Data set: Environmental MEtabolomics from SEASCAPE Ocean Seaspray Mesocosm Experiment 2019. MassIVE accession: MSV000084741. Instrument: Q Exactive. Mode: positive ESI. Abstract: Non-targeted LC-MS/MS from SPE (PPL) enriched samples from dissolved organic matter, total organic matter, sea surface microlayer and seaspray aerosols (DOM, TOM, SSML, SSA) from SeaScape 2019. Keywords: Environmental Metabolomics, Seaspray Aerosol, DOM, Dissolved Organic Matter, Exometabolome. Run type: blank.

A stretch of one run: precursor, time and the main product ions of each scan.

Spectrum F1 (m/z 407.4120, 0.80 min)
(186.2212 1000); (349.1836 75); (375.1792 222)

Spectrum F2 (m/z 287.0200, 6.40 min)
(68.0492 32); (92.0490 20); (108.0441 365); (110.0597 25); (132.0134 36); (156.0111 1000); (158.0066 126); (287.0173 24)

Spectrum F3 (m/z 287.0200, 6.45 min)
(68.0492 32); (92.0492 22); (108.0441 365); (110.0597 24); (132.0135 39); (156.0112 1000); (158.0066 128); (287.0176 25)

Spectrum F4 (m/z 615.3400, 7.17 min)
(614.3420 135); (615.3450 1000)

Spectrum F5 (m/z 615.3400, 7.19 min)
(610.3477 6); (615.3447 1000)

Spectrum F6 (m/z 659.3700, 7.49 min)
(80.0338 6); (142.9625 6); (156.9398 5); (290.2637 6); (387.9921 7); (485.3529 6); (615.9471 7); (659.3718 1000)

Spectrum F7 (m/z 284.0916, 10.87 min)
(155.9646 45); (161.9616 44); (168.0395 40); (170.9594 40); (194.8212 42); (228.1015 96); (246.9868 43); (267.2142 45); (281.0738 43); (284.0912 1000)

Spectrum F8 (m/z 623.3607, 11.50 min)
(437.2348 1000); (591.3355 175); (623.3589 205)

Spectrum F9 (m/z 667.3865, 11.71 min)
(69.0938 29); (69.8960 31); (74.9203 27); (91.0244 26); (135.8942 29); (177.0418 29); (232.8676 48); (246.1885 29); (283.0981 31); (293.8438 32); (368.2797 30); (385.0669 29); (415.0262 30); (458.2184 30); (465.6801 31); (467.8245 41); (481.2605 1000); (503.8555 33); (542.6184 32); (565.2279 32); (589.2512 32); (635.3645 110); (665.5712 43); (667.3853 219)

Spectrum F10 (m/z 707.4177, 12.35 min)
(59.9298 55); (79.0781 55); (86.8661 52); (169.1319 62); (337.8428 60); (357.3547 61); (450.0141 56); (487.6930 54); (494.0356 59); (525.2867 449); (585.2022 66); (662.9092 58); (707.4168 1000)

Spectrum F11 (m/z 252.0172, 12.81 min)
(95.0175 68); (104.1166 69); (157.0681 70); (196.9435 68); (219.1654 69); (229.0014 1000); (230.9978 228); (234.0388 69); (247.0110 464)

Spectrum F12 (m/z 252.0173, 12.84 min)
(72.9545 61); (75.0497 59); (90.0152 58); (100.0258 57); (192.1218 54); (197.1144 66); (199.0504 62); (229.0013 1000); (230.9985 189); (241.0069 57); (247.0116 492); (249.0095 137)
